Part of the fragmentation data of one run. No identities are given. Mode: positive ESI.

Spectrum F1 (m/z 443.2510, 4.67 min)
MZ <- c(311.150, 161.038, 255.127, 121.023, 112.114, 408.244, 162.049, 133.087, 193.059, 181.083, 425.244, 197.076, 133.099, 199.062, 141.059, 89.062, 123.039, 183.061, 215.062, 195.097, 128.079, 177.110)
int <- c(100, 64, 48, 47, 46, 42, 42, 42, 42, 41, 39, 37, 35, 34, 32, 32, 30, 29, 29, 27, 26, 25)

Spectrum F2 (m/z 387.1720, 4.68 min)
MZ <- c(255.122, 183.064, 197.077, 123.042, 181.081, 195.104, 139.072, 197.089, 256.122, 181.089, 165.052, 138.062, 255.157, 327.191, 138.069)
int <- c(100, 41, 21, 19, 14, 13, 9, 7, 7, 6, 5, 4, 4, 3, 3)

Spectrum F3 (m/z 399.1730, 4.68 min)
MZ <- c(255.123, 311.182, 267.125, 209.080, 183.064, 253.141, 181.084, 381.197, 195.102, 197.079, 382.190, 253.105, 238.128, 381.181, 197.087, 207.098, 201.105, 112.113, 337.201, 126.128, 139.083, 325.210)
int <- c(100, 56, 55, 34, 33, 26, 25, 23, 16, 16, 15, 15, 14, 13, 13, 13, 12, 12, 11, 11, 11, 10)

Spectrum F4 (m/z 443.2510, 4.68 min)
MZ <- c(133.088, 89.066, 132.016, 311.140, 311.184, 181.082, 177.123, 263.025, 325.200, 89.059, 177.113, 326.077, 211.096, 121.024, 326.165, 302.099, 123.046, 186.068, 253.108, 233.144, 425.221, 254.157)
int <- c(100, 62, 44, 44, 44, 41, 31, 30, 29, 29, 29, 26, 25, 24, 24, 24, 23, 22, 21, 21, 21, 21)

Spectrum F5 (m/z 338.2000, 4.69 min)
MZ <- c(192.175, 152.144, 110.095, 112.112, 193.180, 149.029, 251.163, 110.102, 101.060)
int <- c(100, 14, 12, 10, 10, 6, 6, 5, 5)

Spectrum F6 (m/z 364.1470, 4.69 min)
MZ <- c(149.024, 207.066, 150.028, 323.149, 307.154, 319.148, 266.185, 208.075)
int <- c(100, 55, 8, 5, 4, 4, 4, 3)

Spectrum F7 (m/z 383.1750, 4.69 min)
MZ <- c(112.118, 112.110, 211.094, 251.125, 366.253, 237.116, 325.183, 295.152, 163.081, 337.214, 253.106, 237.106, 193.088, 325.163, 123.042, 366.275, 181.084, 204.979, 323.142, 220.960, 335.192, 309.136)
int <- c(100, 90, 89, 89, 78, 76, 73, 71, 70, 65, 65, 63, 55, 53, 50, 50, 48, 45, 42, 41, 39, 37)

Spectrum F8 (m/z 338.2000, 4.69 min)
MZ <- c(192.175, 110.097, 152.142, 101.062, 193.178, 112.114, 251.162)
int <- c(100, 16, 11, 8, 7, 6, 6)

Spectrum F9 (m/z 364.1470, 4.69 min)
MZ <- c(149.025, 207.063, 207.073, 277.144, 307.151, 192.174, 208.071, 307.164, 347.185, 283.084, 150.022)
int <- c(100, 34, 23, 4, 4, 4, 4, 4, 3, 3, 3)

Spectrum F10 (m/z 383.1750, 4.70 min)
MZ <- c(251.131, 112.111, 237.112, 220.955, 183.062, 181.085, 366.269, 325.159, 176.967, 325.173, 321.222, 139.073, 224.147, 324.218, 81.076, 365.193, 251.094, 254.226, 123.044, 150.073, 204.980, 295.140)
int <- c(100, 72, 46, 45, 43, 38, 36, 34, 34, 32, 30, 28, 26, 24, 23, 23, 22, 21, 20, 20, 20, 20)

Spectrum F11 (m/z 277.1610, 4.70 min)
MZ <- c(177.103, 95.025, 232.207, 195.114, 260.204, 113.034, 178.105, 201.047, 190.159)
int <- c(100, 35, 17, 9, 8, 6, 6, 4, 3)

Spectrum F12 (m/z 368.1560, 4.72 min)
MZ <- c(286.108, 268.099, 112.114, 311.157, 287.112, 287.127, 222.093, 311.186, 237.111, 287.100, 251.126, 139.076, 204.982, 123.082, 311.139, 240.104)
int <- c(100, 10, 9, 7, 6, 5, 5, 4, 4, 3, 3, 3, 3, 3, 3, 3)

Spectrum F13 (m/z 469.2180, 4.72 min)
MZ <- c(381.223, 408.259, 267.127, 114.093, 451.265, 323.194, 267.093, 197.133, 325.167, 207.062, 164.109, 209.079, 112.107, 407.190, 451.214, 246.163, 367.202, 202.165, 311.161, 451.240, 267.112, 207.069)
int <- c(100, 98, 85, 82, 77, 72, 64, 57, 57, 56, 50, 50, 49, 49, 48, 48, 46, 46, 45, 45, 43, 43)

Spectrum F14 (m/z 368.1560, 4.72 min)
MZ <- c(286.107, 287.108, 311.148, 112.112, 222.092, 287.123, 268.092, 237.111, 223.098, 181.085, 168.081, 205.986, 99.046, 310.133, 268.104, 322.241, 310.146, 293.138, 351.171, 236.100, 237.126, 123.045)
int <- c(100, 15, 14, 14, 10, 9, 9, 8, 6, 6, 5, 5, 4, 3, 3, 3, 3, 3, 3, 3, 3, 3)

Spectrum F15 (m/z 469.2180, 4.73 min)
MZ <- c(325.163, 268.133, 112.113, 381.226, 114.096, 267.125, 149.026, 411.201, 382.233, 192.083, 223.091, 249.154, 207.066, 323.240, 349.197, 227.175, 181.069, 270.132, 209.090, 205.124, 179.074, 423.227)
int <- c(100, 99, 77, 64, 53, 51, 41, 39, 39, 36, 33, 29, 28, 27, 27, 27, 27, 27, 26, 25, 25, 25)

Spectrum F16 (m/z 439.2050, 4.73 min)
MZ <- c(112.110, 381.186, 421.236, 112.117, 335.201, 295.157, 351.216, 382.231, 248.177, 154.093, 178.069, 123.086, 422.297, 237.116, 123.111, 252.071, 149.025, 278.163, 152.120, 421.312, 339.188, 382.193)
int <- c(100, 72, 69, 67, 59, 50, 50, 46, 45, 44, 44, 41, 39, 39, 39, 39, 38, 38, 37, 37, 37, 35)

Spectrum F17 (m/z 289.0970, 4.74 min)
MZ <- c(155.038, 155.029, 231.077, 83.070, 232.121, 112.126, 232.091, 148.026, 231.090, 189.101, 272.202, 173.046, 249.106, 232.103, 134.098, 129.051, 174.044, 208.115, 215.046, 149.107, 259.834, 173.097)
int <- c(100, 73, 39, 33, 31, 30, 26, 25, 25, 21, 19, 18, 17, 17, 16, 15, 15, 15, 14, 14, 14, 13)

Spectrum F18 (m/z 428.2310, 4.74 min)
MZ <- c(112.114, 215.062, 215.051, 410.286, 428.228, 297.134, 157.050, 181.089, 382.277, 188.135, 215.089, 183.067, 279.174, 410.264, 149.099, 223.090, 255.089, 211.104, 410.199, 312.172, 325.086, 161.060)
int <- c(100, 31, 26, 15, 14, 12, 12, 11, 11, 10, 10, 9, 9, 8, 8, 8, 8, 8, 8, 8, 8, 7)

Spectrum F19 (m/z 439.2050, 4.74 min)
MZ <- c(439.201, 112.113, 351.213, 422.287, 381.196, 421.178, 249.108, 295.156, 421.224, 333.200, 351.227, 267.118, 123.085, 215.102, 207.066, 351.180, 381.136, 422.174, 421.204, 269.148, 115.076, 205.088)
int <- c(100, 76, 76, 68, 34, 33, 28, 25, 24, 23, 20, 20, 19, 18, 17, 17, 17, 17, 16, 16, 15, 15)

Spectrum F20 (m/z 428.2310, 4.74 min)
MZ <- c(112.113, 382.261, 215.057, 215.090, 215.047, 188.156, 410.246, 341.149, 354.159, 281.139, 411.198, 226.191, 265.053, 121.070, 210.080, 239.097, 256.202, 383.153, 199.110, 346.186, 240.101, 297.093)
int <- c(100, 14, 12, 8, 8, 7, 7, 6, 6, 6, 5, 5, 5, 5, 5, 5, 5, 4, 4, 4, 4, 4)

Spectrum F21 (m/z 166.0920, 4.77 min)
MZ <- c(84.962, 124.087, 84.047, 91.052, 55.052, 103.054, 121.109, 139.053, 99.021, 97.014, 140.072, 107.082, 113.041, 151.042, 123.105, 122.077, 83.086, 105.078)
int <- c(100, 10, 7, 7, 6, 6, 6, 6, 5, 5, 4, 4, 4, 4, 3, 3, 3, 3)

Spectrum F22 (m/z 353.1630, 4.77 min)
MZ <- c(295.153, 237.114, 296.156, 272.096, 353.158)
int <- c(100, 12, 9, 6, 5)

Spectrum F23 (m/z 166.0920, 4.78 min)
MZ <- c(84.962, 84.957, 84.968, 124.090, 95.059, 152.064, 84.937, 84.051, 79.055, 107.091, 121.090, 103.051, 93.073, 105.064, 140.050, 164.066, 124.094, 78.045, 84.045, 139.111, 153.065, 146.021)
int <- c(100, 22, 21, 16, 14, 14, 10, 10, 9, 9, 9, 8, 8, 8, 6, 6, 5, 4, 4, 4, 4, 4)

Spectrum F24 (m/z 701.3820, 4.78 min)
MZ <- c(701.393, 701.492)
int <- c(100, 13)

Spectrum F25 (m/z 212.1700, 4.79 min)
MZ <- c(95.086, 130.123, 55.055, 83.086, 96.090, 67.056, 93.069, 71.047, 196.110, 69.068, 112.112, 123.081, 83.093, 71.017, 183.110, 189.079)
int <- c(100, 77, 21, 18, 11, 9, 8, 8, 6, 6, 5, 4, 4, 4, 3, 3)

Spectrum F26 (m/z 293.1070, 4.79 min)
MZ <- c(250.135, 293.106, 107.086, 235.099, 135.080, 205.117, 211.146, 155.096, 233.155, 93.068, 136.091, 197.170, 91.055, 123.044, 81.074, 98.062, 145.098, 147.054, 105.070, 166.061, 79.054, 205.130)
int <- c(100, 93, 80, 71, 57, 54, 53, 47, 47, 46, 45, 45, 44, 42, 42, 41, 39, 38, 37, 37, 36, 35)

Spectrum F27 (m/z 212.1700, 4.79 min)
MZ <- c(95.086, 130.124, 83.086, 95.093, 69.071, 71.049, 93.074, 113.100, 67.055, 91.057, 94.074, 55.057, 71.055, 70.068, 131.129, 139.079, 93.066, 130.094, 97.112, 119.086, 127.032, 124.905)
int <- c(100, 84, 44, 20, 10, 8, 8, 8, 7, 7, 7, 6, 6, 6, 5, 5, 5, 4, 4, 4, 4, 4)

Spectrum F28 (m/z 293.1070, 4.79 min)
MZ <- c(249.090, 177.101, 161.128, 159.131, 133.104, 235.104, 91.058, 149.098, 159.111, 95.049, 182.080, 258.191, 162.095, 123.084, 143.086, 211.083, 121.099, 131.086, 109.986, 177.128, 187.116, 234.185)
int <- c(100, 93, 72, 60, 59, 57, 55, 55, 47, 46, 44, 44, 43, 42, 41, 41, 40, 38, 38, 38, 38, 38)

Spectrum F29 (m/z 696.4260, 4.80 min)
MZ <- c(133.087, 177.113, 679.411, 89.060, 680.420, 221.138, 175.102, 353.225, 175.094, 131.074, 134.088, 397.244, 219.121, 265.169, 309.194)
int <- c(100, 44, 42, 28, 16, 14, 8, 7, 5, 4, 4, 4, 4, 4, 3)

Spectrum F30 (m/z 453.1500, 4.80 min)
MZ <- c(305.159, 306.165)
int <- c(100, 12)

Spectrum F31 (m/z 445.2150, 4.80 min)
MZ <- c(313.163, 181.085, 237.148, 195.099, 183.062, 314.169, 123.043, 238.152, 112.112, 445.217, 135.091, 197.078, 299.083, 153.088, 253.142, 191.040, 182.089, 121.071, 179.113, 183.074, 251.129, 364.208)
int <- c(100, 57, 37, 22, 19, 18, 16, 14, 11, 11, 10, 10, 9, 9, 9, 8, 8, 8, 7, 7, 6, 6)

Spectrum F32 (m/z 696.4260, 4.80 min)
MZ <- c(133.087, 177.112, 679.413, 89.059, 221.140, 680.419, 89.065, 265.165, 131.070, 353.216, 309.191, 175.094, 175.103, 635.386, 219.126, 221.150, 397.239, 87.046)
int <- c(100, 40, 36, 18, 16, 14, 12, 10, 8, 6, 4, 4, 4, 4, 4, 3, 3, 3)

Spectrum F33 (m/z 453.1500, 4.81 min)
MZ <- c(305.158, 306.160)
int <- c(100, 9)

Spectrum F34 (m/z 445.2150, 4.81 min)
MZ <- c(181.084, 313.156, 237.149, 313.171, 183.066, 195.099, 112.113, 314.172, 253.148, 255.125, 123.042, 401.222, 253.135, 100.119, 183.056, 135.081, 183.073, 101.067, 135.052, 397.176, 152.078, 197.082)
int <- c(100, 89, 67, 66, 59, 49, 42, 36, 35, 31, 21, 20, 19, 16, 16, 16, 15, 14, 14, 14, 14, 14)

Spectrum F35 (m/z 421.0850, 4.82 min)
MZ <- c(247.059, 207.066, 265.109, 149.024, 305.101, 157.051, 112.112, 375.110, 179.030, 229.050, 287.089, 266.110, 189.069, 189.054, 169.045, 403.104, 175.058, 121.069, 139.061, 179.041, 171.014, 99.045)
int <- c(100, 95, 86, 76, 54, 33, 17, 15, 13, 12, 12, 10, 8, 8, 7, 6, 6, 6, 6, 5, 5, 5)

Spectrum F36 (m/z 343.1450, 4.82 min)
MZ <- c(255.121, 123.043, 183.065, 138.067, 223.096, 211.096, 181.087, 165.053, 256.131, 95.045, 262.156, 137.057, 103.055, 225.079, 95.089, 262.142, 184.065, 149.023, 207.068, 297.087, 197.120, 207.099)
int <- c(100, 51, 31, 16, 16, 13, 12, 8, 7, 7, 7, 6, 5, 5, 5, 4, 4, 4, 4, 4, 3, 3)

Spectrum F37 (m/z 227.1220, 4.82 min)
MZ <- c(118.065, 145.076, 100.077, 123.082, 146.079, 182.154, 119.069, 111.046, 121.102, 105.076, 182.162)
int <- c(100, 95, 20, 9, 7, 7, 6, 5, 4, 3, 3)

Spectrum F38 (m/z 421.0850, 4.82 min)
MZ <- c(149.023, 247.061, 207.065, 265.116, 265.105, 305.103, 247.049, 363.068, 157.050, 179.033, 112.117, 207.080, 287.087, 169.048, 215.055, 375.112, 208.074, 266.111, 169.055, 175.064, 99.010, 248.067)
int <- c(100, 93, 85, 50, 45, 40, 32, 28, 23, 22, 20, 18, 14, 12, 11, 11, 11, 11, 10, 10, 10, 10)

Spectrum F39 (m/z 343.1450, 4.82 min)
MZ <- c(255.122, 123.039, 183.063, 123.047, 181.084, 223.092, 137.057, 211.101, 138.069, 256.127, 137.100, 109.102, 122.035, 164.009, 93.070, 165.054)
int <- c(100, 29, 26, 25, 12, 7, 5, 5, 4, 4, 4, 4, 4, 4, 3, 3)

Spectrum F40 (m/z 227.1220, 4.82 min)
MZ <- c(145.076, 118.066, 100.075, 123.082, 182.154, 111.044, 119.068, 91.054, 121.102, 105.071)
int <- c(100, 99, 11, 11, 9, 6, 5, 4, 4, 3)

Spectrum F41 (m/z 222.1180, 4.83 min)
MZ <- c(140.071, 94.066, 122.060, 97.058, 141.073, 80.052, 112.075, 111.048, 83.085, 55.058, 80.046)
int <- c(100, 26, 19, 7, 7, 6, 6, 5, 4, 3, 3)

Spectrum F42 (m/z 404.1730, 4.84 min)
MZ <- c(193.052, 288.225, 242.164, 232.102, 181.052, 165.055, 169.033, 154.043, 229.091, 119.090, 223.070, 363.258, 294.073, 304.199, 101.062, 123.089, 121.063, 151.085, 305.099, 95.049, 317.126, 170.137)
int <- c(100, 84, 63, 59, 49, 45, 45, 40, 39, 38, 38, 38, 37, 36, 36, 36, 35, 33, 33, 32, 32, 31)

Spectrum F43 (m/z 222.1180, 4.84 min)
MZ <- c(140.071, 80.053, 122.061, 94.066, 83.086, 97.053, 111.044, 112.075, 141.082, 80.046, 141.072)
int <- c(100, 22, 20, 15, 8, 7, 6, 4, 4, 4, 4)

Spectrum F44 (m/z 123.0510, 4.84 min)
MZ <- c(77.039, 108.059, 107.049, 103.059, 108.070, 105.071, 80.052, 80.061, 79.057, 91.051, 105.064, 96.088, 67.039, 91.063, 93.079, 95.089, 108.081, 81.070, 104.060, 106.029, 92.060, 93.035)
int <- c(100, 73, 69, 37, 30, 23, 23, 22, 21, 19, 19, 14, 13, 13, 13, 13, 13, 12, 12, 12, 11, 11)

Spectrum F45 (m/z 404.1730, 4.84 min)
MZ <- c(288.217, 280.125, 169.088, 193.046, 322.204, 121.072, 343.188, 113.062, 220.128, 262.190, 229.060, 154.136, 368.235, 363.219, 164.105, 345.134, 177.085, 147.078, 349.259, 137.099, 159.118, 160.133)
int <- c(100, 83, 74, 69, 62, 51, 50, 47, 47, 47, 43, 42, 42, 40, 39, 39, 38, 38, 38, 37, 37, 37)

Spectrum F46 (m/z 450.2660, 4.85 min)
MZ <- c(265.108, 363.180, 192.175, 99.054, 346.236, 207.072, 389.200, 207.064, 229.048, 293.138, 193.130, 433.231, 112.113, 112.119, 432.278, 134.103, 393.151, 349.204, 265.121, 123.083, 139.078, 302.192)
int <- c(100, 86, 85, 78, 74, 69, 69, 69, 67, 65, 64, 59, 58, 58, 55, 53, 53, 52, 51, 49, 49, 48)

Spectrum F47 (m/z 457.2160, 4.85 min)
MZ <- c(325.164, 267.119, 195.098, 209.077, 195.107, 269.136, 268.124, 311.153, 253.148, 237.153, 400.212, 207.102, 311.188, 139.073, 181.085, 369.189, 249.124, 112.116, 326.169, 197.081, 205.089, 238.158)
int <- c(100, 19, 12, 11, 9, 7, 7, 7, 7, 6, 6, 6, 6, 5, 5, 5, 5, 5, 5, 5, 4, 4)

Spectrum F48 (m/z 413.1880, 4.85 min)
MZ <- c(311.226, 281.137, 179.070, 325.167, 395.208, 181.088, 112.116, 255.157, 396.266, 254.209, 254.221, 114.093, 311.236, 159.128, 223.092, 125.021, 279.128, 282.141, 413.184, 267.120, 182.152, 195.102)
int <- c(100, 87, 86, 70, 46, 43, 41, 38, 37, 35, 34, 33, 27, 27, 27, 25, 24, 24, 24, 23, 22, 22)

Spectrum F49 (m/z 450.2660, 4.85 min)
MZ <- c(123.087, 265.101, 137.068, 149.029, 409.197, 184.078, 432.279, 433.184, 265.121, 391.164, 112.111, 432.256, 333.159, 363.172, 349.192, 309.135, 229.045, 293.134, 287.200, 127.075, 229.057, 112.119)
int <- c(100, 92, 86, 84, 84, 78, 75, 66, 65, 64, 63, 58, 57, 57, 55, 52, 51, 50, 45, 45, 45, 43)

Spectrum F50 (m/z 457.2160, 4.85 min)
MZ <- c(325.163, 267.118, 326.166, 195.107, 209.075, 268.126, 326.180, 253.109, 267.132, 195.098, 397.216, 381.186, 112.115, 209.120, 181.088, 265.144, 311.142, 112.109, 253.141, 164.111, 139.079, 439.198)
int <- c(100, 19, 18, 15, 13, 12, 10, 9, 9, 9, 8, 8, 7, 7, 6, 6, 6, 6, 5, 5, 5, 5)

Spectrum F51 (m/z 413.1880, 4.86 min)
MZ <- c(311.226, 254.216, 112.110, 281.137, 255.155, 210.150, 181.094, 267.120, 213.114, 114.091, 223.094, 281.149, 325.174, 195.101, 293.219, 383.215, 148.121, 179.111, 281.095, 213.193, 287.213, 230.029)
int <- c(100, 66, 49, 44, 38, 35, 34, 30, 22, 20, 20, 20, 20, 19, 18, 17, 17, 17, 15, 15, 14, 14)

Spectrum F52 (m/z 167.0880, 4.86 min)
MZ <- c(84.960, 127.054, 91.052, 80.050, 94.070, 82.052, 79.053, 94.065, 95.069, 82.066, 77.039, 140.064, 83.060, 125.063, 120.092, 93.064, 83.072, 92.054, 152.064, 95.057, 95.087, 108.081)
int <- c(100, 43, 41, 38, 34, 33, 33, 27, 22, 17, 14, 12, 11, 11, 11, 10, 10, 9, 9, 9, 9, 8)

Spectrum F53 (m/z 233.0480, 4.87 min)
MZ <- c(151.127, 170.098, 205.126, 91.053, 69.050, 103.056, 158.081, 145.068, 105.068, 121.066, 105.074, 175.036, 119.085, 159.115, 215.063, 131.088, 147.088, 160.093, 176.066, 129.002, 132.084, 135.959)
int <- c(100, 31, 27, 18, 18, 15, 14, 14, 13, 13, 13, 13, 12, 12, 12, 12, 11, 11, 10, 10, 10, 9)

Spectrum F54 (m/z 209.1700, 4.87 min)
MZ <- c(127.126, 135.118, 107.086, 91.057, 84.962, 115.056, 127.117, 91.051, 145.102, 165.075, 153.025, 119.092, 135.086, 133.107, 152.066, 128.124, 173.090, 165.146, 105.068, 83.019, 119.083, 131.083)
int <- c(100, 55, 33, 27, 24, 23, 23, 21, 19, 16, 15, 14, 14, 13, 12, 12, 11, 11, 10, 10, 9, 9)

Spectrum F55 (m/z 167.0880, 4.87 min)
MZ <- c(91.055, 84.960, 84.966, 77.038, 82.054, 127.054, 95.060, 83.066, 94.066, 79.055, 80.048, 82.062, 95.066, 122.100, 67.043, 103.054, 95.076, 98.049, 105.070, 81.044, 105.077, 54.035)
int <- c(100, 89, 62, 62, 57, 47, 44, 41, 37, 37, 36, 31, 26, 21, 20, 19, 19, 16, 15, 14, 14, 13)

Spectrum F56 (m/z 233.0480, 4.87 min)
MZ <- c(69.046, 151.129, 187.133, 119.088, 105.078, 151.057, 129.073, 176.113, 146.108, 152.133, 216.177, 77.040, 139.008, 149.058, 178.034, 117.068, 121.094, 191.067, 117.075, 112.960, 210.942, 79.056)
int <- c(100, 76, 36, 21, 20, 19, 19, 15, 14, 13, 13, 13, 13, 12, 12, 12, 11, 11, 11, 10, 10, 9)

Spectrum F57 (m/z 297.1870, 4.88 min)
MZ <- c(170.119, 180.139, 180.102, 98.024, 198.156, 237.198, 198.145, 155.118, 100.116, 215.142, 162.132, 169.133, 171.124, 88.043, 145.102, 216.160, 88.037, 152.142, 216.104, 156.107, 215.084, 198.113)
int <- c(100, 83, 56, 34, 20, 19, 18, 18, 11, 9, 8, 7, 7, 6, 6, 6, 6, 6, 6, 5, 5, 5)

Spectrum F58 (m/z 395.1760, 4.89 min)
MZ <- c(307.155, 307.186, 251.093, 251.133, 223.097, 251.120, 307.205, 193.083, 179.110, 247.133, 252.135, 169.058, 349.171, 109.068, 377.207, 333.205, 181.087, 295.143, 267.119, 112.116, 224.103, 125.051)
int <- c(100, 94, 69, 66, 44, 44, 39, 31, 24, 22, 20, 18, 18, 17, 17, 17, 17, 16, 16, 16, 16, 16)

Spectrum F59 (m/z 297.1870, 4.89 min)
MZ <- c(180.140, 170.117, 180.101, 169.135, 198.151, 98.024, 156.104, 215.140, 155.119, 237.196, 100.112, 251.213, 88.040, 83.086, 180.114, 142.121, 170.133, 216.107, 171.122, 152.143, 198.112, 181.106)
int <- c(100, 95, 58, 57, 51, 35, 32, 28, 26, 26, 25, 22, 20, 18, 17, 15, 13, 12, 10, 9, 9, 9)

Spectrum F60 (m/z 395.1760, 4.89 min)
MZ <- c(251.130, 307.154, 251.091, 307.188, 193.085, 112.113, 223.094, 123.086, 247.130, 293.173, 237.103, 289.179, 377.163, 95.090, 377.196, 181.089, 338.184, 125.023, 177.041, 281.132, 291.123, 221.119)
int <- c(100, 87, 70, 66, 60, 38, 28, 25, 23, 23, 23, 20, 20, 19, 19, 18, 16, 16, 16, 16, 16, 15)

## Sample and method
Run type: blank
Dataset: CoverCrop RootExudates LCMS/MS DDA
MassIVE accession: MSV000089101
